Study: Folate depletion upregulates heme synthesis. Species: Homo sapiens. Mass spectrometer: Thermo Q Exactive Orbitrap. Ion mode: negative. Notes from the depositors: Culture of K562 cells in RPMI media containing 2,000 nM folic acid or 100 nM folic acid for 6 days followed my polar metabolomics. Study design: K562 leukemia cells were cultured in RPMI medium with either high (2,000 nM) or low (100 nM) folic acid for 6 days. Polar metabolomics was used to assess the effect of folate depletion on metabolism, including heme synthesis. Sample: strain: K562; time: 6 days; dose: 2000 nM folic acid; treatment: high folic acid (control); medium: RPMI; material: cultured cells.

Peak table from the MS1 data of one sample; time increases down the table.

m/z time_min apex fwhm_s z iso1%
197.020 3.29 3.2e5 24 - -
261.025 3.29 3.0e5 19 1 3
267.051 3.29 2.1e5 14 - -
359.043 3.29 1.8e5 9 - -
400.088 3.29 1.6e5 9 - -
154.998 3.29 1.5e5 11 - -
425.034 3.29 1.4e5 6 - -
231.032 3.29 1.4e5 5 - -
226.044 3.29 1.2e5 6 - -
337.078 3.29 1.0e5 19 - -
204.981 3.32 2.1e5 13 - -
847.595 3.32 1.8e5 60 - -
225.051 3.32 1.6e5 17 - -
167.035 3.32 1.3e5 19 - -
90.971 3.32 8.8e4 11 - -
310.068 3.32 8.7e4 19 - -
265.035 3.32 8.5e4 19 - -
129.056 3.36 8.1e5 19 - -
157.123 3.36 5.0e5 69 - -
227.056 3.36 3.9e5 15 - -
497.057 3.36 3.2e5 16 1 21
319.067 3.36 3.2e5 9 1 16
187.044 3.36 2.8e5 11 - -
513.052 3.36 2.7e5 18 - -
190.032 3.36 2.3e5 17 - -
230.030 3.36 2.2e5 16 - -
191.056 3.36 2.0e5 19 - -
296.077 3.36 1.9e5 19 - -
123.902 3.36 1.9e5 22 - -
234.062 3.36 1.8e5 13 - -
296.041 3.36 1.6e5 21 - -
227.031 3.36 1.6e5 17 - -
321.083 3.36 1.6e5 17 - -
129.092 3.36 1.5e5 13 - -
83.014 3.36 1.2e5 22 - -
343.067 3.36 9.6e4 24 - -
435.095 3.36 8.7e4 11 - -
254.030 3.39 8.1e5 15 1 16
345.064 3.39 4.2e5 14 1 23
186.996 3.39 2.1e5 15 - -
165.067 3.39 1.7e5 9 - -
183.078 3.39 1.7e5 15 - -
339.047 3.39 1.5e5 18 - -
283.093 3.39 1.1e5 28 - -
397.040 3.39 1.1e5 11 - -
383.043 3.41 4.8e5 13 1 20
230.067 3.43 8.7e5 15 - -
90.028 3.43 8.3e5 11 - -
307.084 3.43 7.5e5 13 1 13
235.046 3.43 7.3e5 9 - -
107.061 3.43 5.0e5 13 - -
72.993 3.43 4.9e5 13 - -
126.020 3.43 4.7e5 26 - -
73.029 3.43 3.0e5 15 - -
285.042 3.43 3.0e5 9 - -
87.009 3.43 2.5e5 21 - -
95.980 3.43 2.5e5 67 - -
91.029 3.43 2.0e5 9 - -
235.121 3.43 1.9e5 63 - -
170.009 3.43 1.9e5 24 - -
545.077 3.43 1.8e5 26 1 12
191.020 3.43 1.6e5 22 - -
382.044 3.43 1.5e5 12 - -
362.073 3.43 1.4e5 23 - -
416.084 3.43 1.4e5 18 - -
124.004 3.43 1.1e5 19 - -
342.096 3.43 1.1e5 11 - -
514.055 3.43 9.8e4 6 - -
226.044 3.43 8.7e4 6 - -
265.046 3.43 8.6e4 11 - -
115.004 3.47 5.9e5 15 - -
141.030 3.47 3.7e5 19 - -
259.057 3.47 3.5e5 14 - -
87.045 3.47 3.4e5 24 - -
206.067 3.47 3.4e5 19 - -
201.051 3.47 2.3e5 19 - -
105.046 3.47 1.8e5 13 - -
169.025 3.47 1.6e5 15 - -
325.056 3.47 1.5e5 16 - -
169.062 3.47 1.3e5 22 - -
220.179 3.47 1.1e5 6 - -
209.009 3.47 1.1e5 15 - -
213.016 3.47 1.1e5 9 - -
236.020 3.47 1.0e5 18 - -
176.056 3.47 8.5e4 9 - -
267.062 3.49 2.9e5 40 1 16
214.036 3.50 9.2e5 22 - -
203.020 3.50 8.0e5 19 - -
182.046 3.50 7.7e5 19 - -
274.057 3.50 7.6e5 28 1 11
288.072 3.50 7.3e5 22 1 16
373.041 3.50 6.0e5 16 1 17
399.057 3.50 4.8e5 18 1 18
300.072 3.50 3.8e5 26 1 12
356.062 3.50 3.2e5 15 - -
237.040 3.50 2.8e5 13 - -
136.004 3.50 2.7e5 15 - -
146.046 3.50 2.6e5 15 - -
188.056 3.50 2.6e5 32 - -
145.050 3.50 2.2e5 13 - -
93.046 3.50 2.2e5 13 - -
243.062 3.50 2.1e5 22 - -
173.057 3.50 2.0e5 15 - -
115.076 3.50 2.0e5 71 - -
417.085 3.50 1.9e5 15 1 11
308.041 3.50 1.8e5 12 - -
320.062 3.50 1.8e5 18 - -
234.002 3.50 1.8e5 9 - -
227.020 3.50 1.5e5 15 - -
269.030 3.50 1.5e5 16 - -
201.976 3.50 1.5e5 13 - -
251.067 3.50 1.5e5 14 - -
372.057 3.50 1.4e5 6 - -
294.179 3.50 1.4e5 29 - -
170.046 3.50 1.4e5 17 - -
231.014 3.50 1.2e5 26 - -
279.051 3.50 1.1e5 19 - -
122.048 3.50 1.1e5 9 - -
306.088 3.50 1.1e5 13 - -
742.541 3.50 1.1e5 17 - -
330.083 3.50 1.1e5 6 - -
380.080 3.50 1.1e5 11 - -
195.041 3.50 1.0e5 15 - -
112.004 3.50 1.0e5 11 - -
307.112 3.50 9.7e4 17 - -
319.031 3.50 9.4e4 15 - -
271.046 3.54 5.6e5 15 1 13
110.025 3.54 4.2e5 15 - -
314.015 3.54 1.6e5 25 - -
324.073 3.54 1.5e5 29 1 7
354.046 3.54 1.4e5 10 - -
166.015 3.54 1.3e5 28 - -
122.025 3.54 1.0e5 19 - -
343.078 3.54 1.0e5 28 - -
363.074 3.54 9.6e4 11 - -
275.041 3.57 8.8e5 25 - -
212.056 3.57 8.0e5 26 - -
408.095 3.57 6.0e5 12 1 16
285.073 3.57 4.8e5 19 1 14
198.041 3.57 4.5e5 22 - -
199.025 3.57 4.3e5 19 - -
240.051 3.57 3.7e5 38 1 11
242.030 3.57 3.1e5 22 - -
313.068 3.57 3.0e5 22 - -
351.057 3.57 2.7e5 18 1 6
150.056 3.57 2.7e5 15 - -
189.040 3.57 2.3e5 17 - -
98.025 3.57 2.0e5 30 - -
255.089 3.57 1.9e5 19 - -
287.088 3.57 1.6e5 17 - -
335.062 3.57 1.5e5 20 - -
347.062 3.57 1.5e5 19 - -
233.012 3.57 1.5e5 12 - -
407.099 3.57 1.4e5 13 - -
175.044 3.57 1.4e5 28 - -
223.044 3.57 1.4e5 18 - -
183.030 3.57 1.3e5 32 - -
150.019 3.57 1.3e5 19 - -
292.039 3.57 1.3e5 15 - -
341.116 3.57 1.2e5 15 - -
350.088 3.57 1.2e5 17 - -
276.072 3.57 1.2e5 22 - -
239.140 3.57 1.1e5 26 - -
211.072 3.57 9.4e4 11 - -
334.078 3.59 8.7e5 16 1 14
341.052 3.59 1.8e5 16 - -
291.072 3.59 8.6e4 17 - -
205.035 3.61 7.2e5 17 - -
191.082 3.61 3.7e5 17 - -
392.084 3.61 3.5e5 13 1 15
249.025 3.61 3.3e5 15 - -
321.046 3.61 2.8e5 19 1 18
361.041 3.61 1.9e5 20 - -
208.025 3.61 1.8e5 15 - -
155.035 3.61 1.2e5 19 - -
343.031 3.61 1.2e5 23 - -
305.051 3.65 7.8e5 18 - -
81.046 3.65 7.1e5 13 - -
345.046 3.65 6.4e5 14 1 11
355.031 3.65 5.4e5 12 1 16
177.022 3.65 4.0e5 15 - -
307.067 3.65 2.8e5 44 1 17
100.985 3.65 2.8e5 73 - -
84.009 3.65 2.0e5 24 - -
203.056 3.65 2.0e5 17 - -
253.083 3.65 1.9e5 16 - -
335.025 3.65 1.9e5 15 - -
136.060 3.65 1.8e5 28 - -
299.088 3.65 1.8e5 34 1 22
178.026 3.65 1.4e5 13 - -
276.044 3.65 1.1e5 22 - -
260.077 3.65 9.5e4 15 - -
228.051 3.66 9.1e5 19 - -
367.052 3.66 4.3e5 23 - -
385.041 3.66 3.6e5 4 - -
301.056 3.66 9.7e4 20 - -
209.057 3.68 4.4e5 22 - -
241.046 3.68 2.8e5 19 - -
203.002 3.68 2.1e5 13 - -
127.040 3.68 1.8e5 22 - -
